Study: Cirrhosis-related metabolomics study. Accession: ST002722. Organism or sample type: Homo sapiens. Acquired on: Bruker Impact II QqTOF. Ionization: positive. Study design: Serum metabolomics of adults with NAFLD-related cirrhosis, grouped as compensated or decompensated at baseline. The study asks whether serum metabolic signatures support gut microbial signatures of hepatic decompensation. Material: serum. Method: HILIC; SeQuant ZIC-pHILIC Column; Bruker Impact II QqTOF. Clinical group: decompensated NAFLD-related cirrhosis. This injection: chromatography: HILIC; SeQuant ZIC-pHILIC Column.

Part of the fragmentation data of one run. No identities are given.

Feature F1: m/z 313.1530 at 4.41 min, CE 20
313.1540 (100),
255.1116 (25),
103.0390 (14),
239.1164 (12),
297.1534 (11),
253.1343 (10),
271.1458 (10),
89.0600 (10)

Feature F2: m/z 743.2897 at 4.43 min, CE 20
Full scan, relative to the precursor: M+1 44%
461.1920 (100),
743.2939 (34),
462.1951 (12),
741.2770 (7),
295.1069 (7),
299.1381 (5),
153.0671 (5),
443.1832 (3),
448.1852 (3),
457.1633 (3)

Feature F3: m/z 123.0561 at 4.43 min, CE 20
123.0556 (100),
80.0486 (77)

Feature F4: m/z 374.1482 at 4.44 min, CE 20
374.1515 (100),
356.1408 (38),
357.1440 (8)

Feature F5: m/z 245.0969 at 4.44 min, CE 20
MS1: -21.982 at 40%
181.0984 (100),
125.0726 (18),
130.0503 (15)

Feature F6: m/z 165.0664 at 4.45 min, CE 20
165.0662 (100),
86.0593 (77)

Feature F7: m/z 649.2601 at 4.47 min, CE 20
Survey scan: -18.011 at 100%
649.2518 (100),
299.1396 (75),
547.2179 (24),
647.2374 (24),
530.1894 (22),
331.1305 (22),
317.1162 (21),
529.2166 (19),
300.1462 (18),
89.0601 (18)

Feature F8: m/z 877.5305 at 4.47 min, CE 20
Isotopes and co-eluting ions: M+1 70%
313.1549 (100),
428.2210 (57),
89.0593 (19),
314.1577 (18)

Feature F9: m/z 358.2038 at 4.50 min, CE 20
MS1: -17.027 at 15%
341.1800 (100),
103.0389 (90),
89.0600 (51),
133.0869 (51)

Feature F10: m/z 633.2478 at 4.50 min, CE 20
633.2563 (100),
631.2405 (45),
345.1438 (37),
299.1388 (28),
427.1492 (10),
184.0625 (9),
301.1189 (9)

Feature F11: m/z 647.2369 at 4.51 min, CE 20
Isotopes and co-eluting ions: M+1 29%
299.1384 (100),
645.1613 (46),
547.2217 (45),
317.1137 (44),
647.2368 (43),
89.0598 (34),
530.1954 (33),
644.1501 (30),
331.1299 (30),
529.2065 (28)

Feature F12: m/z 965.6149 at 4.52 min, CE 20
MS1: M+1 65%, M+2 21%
516.2996 (100),
520.3405 (78),
498.2892 (75),
965.6089 (69),
517.3064 (37),
480.2773 (31),
462.2691 (31),
499.2971 (23)

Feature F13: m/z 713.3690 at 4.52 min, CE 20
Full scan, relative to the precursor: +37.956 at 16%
427.2364 (100),
713.3636 (56),
415.2343 (50),
299.1388 (33),
428.2382 (19),
416.2380 (18),
89.0604 (17),
431.1794 (15),
427.1991 (15),
103.0754 (14)

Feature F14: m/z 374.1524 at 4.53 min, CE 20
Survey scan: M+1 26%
374.1518 (100),
356.1407 (44),
357.1445 (9),
231.0574 (1),
313.1536 (1)

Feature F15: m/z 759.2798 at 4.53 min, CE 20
475.1717 (100),
759.2882 (77),
299.1394 (28),
476.1752 (20),
757.2719 (16),
313.1541 (11),
477.1838 (9),
295.1064 (7),
89.0598 (6),
300.1429 (6)

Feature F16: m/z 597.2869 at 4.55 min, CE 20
464.2856 (100),
313.1541 (79),
597.2786 (45),
153.0669 (44),
299.1391 (36),
465.2902 (33),
287.1418 (26),
314.1578 (17),
517.3306 (15),
482.2961 (13)

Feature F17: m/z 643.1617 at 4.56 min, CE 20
643.1595 (100),
547.2192 (34)

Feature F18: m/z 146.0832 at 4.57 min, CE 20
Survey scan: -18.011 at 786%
84.0809 (100)

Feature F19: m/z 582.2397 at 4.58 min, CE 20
582.2460 (100),
299.1387 (70),
286.1305 (15),
131.0712 (9),
566.2335 (7),
300.1426 (7),
297.1231 (7),
567.2288 (6),
285.1238 (5),
295.1078 (5)

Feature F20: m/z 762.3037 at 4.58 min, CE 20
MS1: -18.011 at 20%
475.1725 (100),
299.1386 (40),
760.2933 (35),
762.3065 (26),
476.1745 (22),
477.1848 (19),
759.2886 (19),
315.1341 (11),
313.1533 (10),
300.1411 (7)

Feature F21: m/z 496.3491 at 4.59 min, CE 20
184.0740 (100),
104.1072 (62),
494.3274 (19)

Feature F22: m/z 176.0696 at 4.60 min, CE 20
130.0663 (100)

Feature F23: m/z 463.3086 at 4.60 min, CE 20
414.3011 (100),
432.3123 (48),
450.3227 (25),
339.2676 (18),
446.2919 (16),
448.3067 (15),
412.2848 (14),
430.2956 (12),
428.2785 (12),
299.1396 (11)

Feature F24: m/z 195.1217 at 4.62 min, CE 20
130.0659 (100)

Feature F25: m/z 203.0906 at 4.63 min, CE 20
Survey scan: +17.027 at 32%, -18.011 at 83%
86.0603 (100)

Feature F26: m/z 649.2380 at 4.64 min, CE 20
299.1393 (100),
547.2248 (43),
317.1140 (40),
131.0699 (32),
530.1967 (32),
301.1190 (29),
647.2382 (28),
529.2074 (26),
631.3834 (25),
325.1160 (21)

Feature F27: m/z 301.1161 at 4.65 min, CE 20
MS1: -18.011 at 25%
255.1116 (100),
301.1186 (68),
299.1394 (49),
113.0596 (25)

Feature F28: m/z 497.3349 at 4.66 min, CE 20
184.0740 (100),
104.1073 (63),
497.3423 (40),
478.3289 (14)

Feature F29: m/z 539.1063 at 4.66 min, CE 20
539.1124 (100)

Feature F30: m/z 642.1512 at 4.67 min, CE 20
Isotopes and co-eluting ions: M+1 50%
642.1538 (100),
640.2515 (14)

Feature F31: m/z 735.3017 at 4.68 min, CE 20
299.1394 (100),
717.3160 (61),
413.1757 (43),
718.3152 (26),
284.1154 (22),
395.1620 (22),
383.1610 (20),
699.3098 (20),
401.1731 (20),
285.1212 (19)

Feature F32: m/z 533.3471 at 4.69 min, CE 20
462.2679 (100),
516.3010 (50),
480.2793 (49),
498.2899 (44),
463.2719 (31),
337.2524 (20),
517.3019 (17),
481.2833 (16),
499.2968 (13)

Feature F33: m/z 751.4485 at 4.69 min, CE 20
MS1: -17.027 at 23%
301.1178 (100),
302.1219 (20),
462.1951 (10),
299.1380 (10),
463.1993 (9),
89.0591 (7),
749.3289 (6),
133.0863 (6),
748.3368 (5),
461.1935 (5)

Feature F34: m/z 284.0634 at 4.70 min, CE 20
241.0969 (100),
103.0395 (82),
242.0500 (73),
153.0040 (69)

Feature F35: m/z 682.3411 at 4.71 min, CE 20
153.0663 (100),
663.4523 (30),
664.4661 (18),
89.0593 (16),
374.1499 (14),
103.0756 (12)

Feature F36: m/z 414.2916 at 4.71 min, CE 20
332.1441 (100),
76.0392 (89)

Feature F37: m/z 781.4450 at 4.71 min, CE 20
333.1439 (100),
334.1494 (19),
89.0597 (6),
133.0866 (6),
496.3408 (5)

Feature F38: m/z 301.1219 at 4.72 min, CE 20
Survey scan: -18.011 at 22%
255.1125 (100),
299.1380 (79),
301.1190 (74),
227.1199 (31),
123.0457 (30),
113.0591 (27)

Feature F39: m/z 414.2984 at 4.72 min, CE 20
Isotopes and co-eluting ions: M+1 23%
414.3006 (100),
76.0396 (31),
332.1402 (23),
119.0866 (17)

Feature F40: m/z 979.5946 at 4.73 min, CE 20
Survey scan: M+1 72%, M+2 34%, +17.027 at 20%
450.3235 (100),
432.3093 (86),
899.6353 (63),
414.3040 (55),
979.5947 (48),
900.6394 (45),
433.3177 (33),
451.3288 (30),
415.3035 (17)

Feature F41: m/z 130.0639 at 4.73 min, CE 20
130.0660 (100),
86.0965 (69)

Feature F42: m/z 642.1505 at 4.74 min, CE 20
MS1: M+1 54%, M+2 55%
642.1563 (100),
640.2433 (9)

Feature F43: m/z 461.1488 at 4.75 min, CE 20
446.2914 (100),
130.0501 (67),
443.1435 (49),
428.2799 (44),
299.1394 (42),
447.2926 (32),
88.0399 (22)

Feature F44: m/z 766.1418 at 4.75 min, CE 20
315.1336 (100),
477.1874 (96),
763.3122 (69),
299.1382 (38),
478.1900 (37),
476.1757 (35),
764.3110 (30),
319.1300 (27),
301.1183 (26),
300.1423 (25)

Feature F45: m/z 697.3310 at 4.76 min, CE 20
89.0588 (100),
133.0852 (93)

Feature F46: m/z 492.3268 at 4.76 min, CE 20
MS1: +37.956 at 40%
184.0742 (100),
104.1070 (66),
315.1344 (64),
473.1566 (57),
297.1234 (38),
281.2467 (38)

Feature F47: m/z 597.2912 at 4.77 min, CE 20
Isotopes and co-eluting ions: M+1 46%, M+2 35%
464.2838 (100),
465.2862 (33),
299.1382 (28),
313.1549 (23),
482.2947 (22),
597.2855 (18),
517.3328 (13),
466.2882 (10),
500.3042 (9),
153.0665 (8)

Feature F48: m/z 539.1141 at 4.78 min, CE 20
539.1119 (100)

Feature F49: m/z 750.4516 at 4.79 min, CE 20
301.1182 (100),
302.1211 (20),
461.1899 (16),
462.1952 (13),
299.1384 (12),
748.3320 (7),
747.3245 (5),
463.2038 (5),
89.0591 (4),
303.1271 (4)

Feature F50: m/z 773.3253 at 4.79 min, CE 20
313.1536 (100),
314.1577 (25),
299.1400 (22),
301.1183 (22),
89.0587 (22),
755.2981 (22),
475.1752 (15)

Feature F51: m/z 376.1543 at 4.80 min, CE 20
374.1511 (100),
356.1410 (50),
357.1429 (13),
376.1567 (5),
358.1483 (2)

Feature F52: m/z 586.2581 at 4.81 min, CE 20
584.2626 (100),
299.1385 (85),
583.2544 (37),
300.1418 (17),
286.1309 (16),
301.1200 (5),
131.0704 (4),
287.1345 (4)

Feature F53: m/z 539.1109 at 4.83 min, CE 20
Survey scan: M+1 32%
539.1132 (100)

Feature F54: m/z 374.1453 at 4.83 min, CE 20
356.1402 (100),
357.1442 (22),
358.1463 (3)

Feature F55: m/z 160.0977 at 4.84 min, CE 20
100.0755 (100)

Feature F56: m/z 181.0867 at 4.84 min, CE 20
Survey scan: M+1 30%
105.0340 (100)

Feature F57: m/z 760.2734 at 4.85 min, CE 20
475.1722 (100),
299.1389 (46),
476.1762 (24),
477.1849 (13),
758.2764 (8),
315.1348 (6),
300.1404 (6),
757.2761 (5),
313.1525 (4),
89.0600 (4)

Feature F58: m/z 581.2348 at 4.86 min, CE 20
581.2404 (100),
299.1390 (83),
286.1315 (26),
566.2291 (13),
283.1050 (11),
567.2304 (11),
295.1057 (10),
285.1220 (9),
297.1231 (8)

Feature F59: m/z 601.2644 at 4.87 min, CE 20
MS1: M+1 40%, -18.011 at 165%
299.1387 (100),
153.0665 (57),
601.2665 (37),
599.2498 (28),
303.1339 (24),
300.1427 (24),
313.1548 (23),
465.2866 (13),
466.2869 (13),
599.2823 (12)

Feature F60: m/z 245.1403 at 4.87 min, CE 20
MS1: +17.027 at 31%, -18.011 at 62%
130.0504 (100),
181.0985 (97)
